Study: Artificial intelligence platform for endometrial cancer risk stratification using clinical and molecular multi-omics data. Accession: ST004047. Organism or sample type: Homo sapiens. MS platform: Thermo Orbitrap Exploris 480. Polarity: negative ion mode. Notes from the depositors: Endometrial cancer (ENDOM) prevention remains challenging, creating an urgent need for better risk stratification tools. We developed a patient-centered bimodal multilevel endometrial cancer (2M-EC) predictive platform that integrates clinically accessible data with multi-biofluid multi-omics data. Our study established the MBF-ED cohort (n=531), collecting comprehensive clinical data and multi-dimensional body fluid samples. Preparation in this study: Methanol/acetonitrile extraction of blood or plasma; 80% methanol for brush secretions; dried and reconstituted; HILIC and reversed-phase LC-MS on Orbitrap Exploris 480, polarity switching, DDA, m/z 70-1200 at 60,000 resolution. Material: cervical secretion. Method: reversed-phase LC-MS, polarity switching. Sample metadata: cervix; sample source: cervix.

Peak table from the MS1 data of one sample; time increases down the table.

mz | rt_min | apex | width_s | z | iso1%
403.195 | 9.18 | 8.3e5 | 9 | - | -
208.848 | 9.18 | 4.5e5 | 7 | - | -
415.225 | 9.19 | 8.9e5 | 3 | - | -
827.555 | 9.19 | 8.3e5 | 20 | - | -
884.536 | 9.19 | 8.0e5 | 13 | - | -
427.225 | 9.19 | 5.5e5 | 7 | - | -
112.986 | 9.20 | 2.6e6 | 12 | - | -
828.574 | 9.20 | 1.5e6 | 14 | - | -
200.174 | 9.20 | 5.3e5 | 8 | - | -
878.589 | 9.20 | 4.9e5 | 6 | - | -
209.850 | 9.20 | 4.4e5 | 7 | - | -
892.606 | 9.21 | 3.3e6 | 11 | 1 | 60
459.327 | 9.21 | 1.9e6 | 7 | - | -
355.264 | 9.21 | 1.3e6 | 3 | - | -
93.622 | 9.21 | 3.9e5 | 7 | - | -
285.989 | 9.21 | 3.6e5 | 3 | - | -
489.359 | 9.21 | 3.5e5 | 3 | - | -
90.843 | 9.21 | 3.3e5 | 3 | - | -
157.123 | 9.22 | 1.9e6 | 3 | - | -
858.520 | 9.22 | 1.5e6 | 17 | - | -
463.343 | 9.22 | 1.3e6 | 14 | - | -
385.253 | 9.22 | 1.1e6 | 4 | - | -
491.316 | 9.22 | 4.3e5 | 4 | - | -
143.108 | 9.22 | 4.0e5 | 13 | - | -
674.183 | 9.22 | 3.8e5 | 5 | - | -
363.184 | 9.23 | 2.3e6 | 3 | - | -
403.264 | 9.23 | 1.6e6 | 4 | - | -
896.583 | 9.23 | 1.1e6 | 9 | - | -
178.888 | 9.23 | 6.6e5 | 14 | - | -
844.552 | 9.23 | 4.4e5 | 7 | - | -
551.338 | 9.23 | 4.1e5 | 3 | - | -
102.932 | 9.24 | 3.0e6 | 20 | - | -
998.778 | 9.24 | 1.9e6 | 3 | 1 | 49
421.332 | 9.24 | 1.2e6 | 8 | - | -
1024.792 | 9.24 | 1.1e6 | 3 | 1 | 48
323.220 | 9.24 | 9.7e5 | 3 | - | -
554.312 | 9.24 | 9.7e5 | 5 | - | -
460.330 | 9.24 | 6.2e5 | 5 | - | -
321.210 | 9.24 | 5.8e5 | 11 | - | -
441.203 | 9.24 | 5.5e5 | 3 | - | -
459.251 | 9.24 | 5.5e5 | 3 | - | -
647.319 | 9.24 | 5.2e5 | 3 | - | -
869.563 | 9.24 | 5.2e5 | 7 | - | -
916.536 | 9.24 | 5.1e5 | 14 | - | -
767.542 | 9.24 | 5.0e5 | 7 | - | -
869.611 | 9.24 | 4.9e5 | 4 | - | -
83.931 | 9.24 | 3.8e5 | 5 | - | -
867.592 | 9.24 | 3.4e5 | 3 | - | -
87.045 | 9.24 | 3.3e5 | 3 | - | -
187.098 | 9.24 | 3.3e5 | 3 | - | -
857.518 | 9.25 | 3.6e6 | 17 | - | -
295.228 | 9.25 | 6.3e5 | 13 | - | -
387.251 | 9.25 | 4.5e5 | 3 | - | -
246.577 | 9.25 | 3.9e5 | 3 | - | -
496.268 | 9.27 | 2.3e6 | 5 | 1 | 32
478.294 | 9.27 | 1.8e6 | 4 | 1 | 24
895.580 | 9.27 | 1.8e6 | 13 | - | -
356.226 | 9.27 | 1.6e6 | 4 | - | -
100.040 | 9.27 | 8.1e5 | 11 | - | -
494.361 | 9.27 | 7.3e5 | 3 | - | -
311.295 | 9.27 | 6.8e5 | 15 | - | -
325.193 | 9.27 | 6.8e5 | 5 | - | -
859.523 | 9.27 | 6.7e5 | 11 | - | -
239.587 | 9.27 | 6.5e5 | 5 | - | -
236.930 | 9.27 | 4.2e5 | 5 | - | -
409.236 | 9.27 | 4.1e5 | 3 | - | -
300.005 | 9.27 | 3.8e5 | 6 | - | -
175.889 | 9.27 | 3.8e5 | 9 | - | -
299.259 | 9.28 | 1.6e6 | 4 | - | -
285.243 | 9.28 | 1.5e6 | 3 | - | -
564.239 | 9.28 | 9.5e5 | 3 | - | -
509.385 | 9.28 | 5.8e5 | 6 | - | -
279.614 | 9.28 | 4.5e5 | 6 | - | -
539.431 | 9.29 | 2.6e6 | 3 | - | -
379.050 | 9.29 | 5.1e5 | 5 | - | -
313.175 | 9.29 | 4.6e5 | 9 | - | -
368.263 | 9.29 | 4.1e5 | 12 | - | -
407.265 | 9.29 | 3.3e5 | 5 | - | -
573.452 | 9.30 | 1.8e6 | 5 | 1 | 34
165.041 | 9.30 | 7.6e5 | 3 | - | -
223.028 | 9.30 | 7.3e5 | 10 | - | -
499.363 | 9.30 | 6.9e5 | 3 | - | -
358.242 | 9.30 | 5.8e5 | 4 | - | -
205.878 | 9.30 | 4.0e5 | 7 | - | -
79.957 | 9.30 | 3.7e5 | 11 | - | -
183.012 | 9.31 | 3.5e6 | 6 | - | -
117.929 | 9.31 | 2.9e6 | 6 | 1 | 14
1122.775 | 9.31 | 1.6e6 | 5 | 1 | 62
206.942 | 9.31 | 1.2e6 | 52 | - | -
439.125 | 9.31 | 1.0e6 | 7 | - | -
307.195 | 9.31 | 9.1e5 | 10 | - | -
433.332 | 9.31 | 8.6e5 | 13 | - | -
559.304 | 9.31 | 5.0e5 | 7 | - | -
310.177 | 9.31 | 4.7e5 | 12 | - | -
180.890 | 9.31 | 4.6e5 | 11 | - | -
1096.761 | 9.32 | 3.2e6 | 6 | 1 | 56
284.267 | 9.32 | 3.1e6 | 44 | - | -
591.462 | 9.32 | 2.0e6 | 10 | 1 | 57
367.231 | 9.32 | 1.7e6 | 11 | - | -
84.801 | 9.32 | 1.4e6 | 5 | - | -
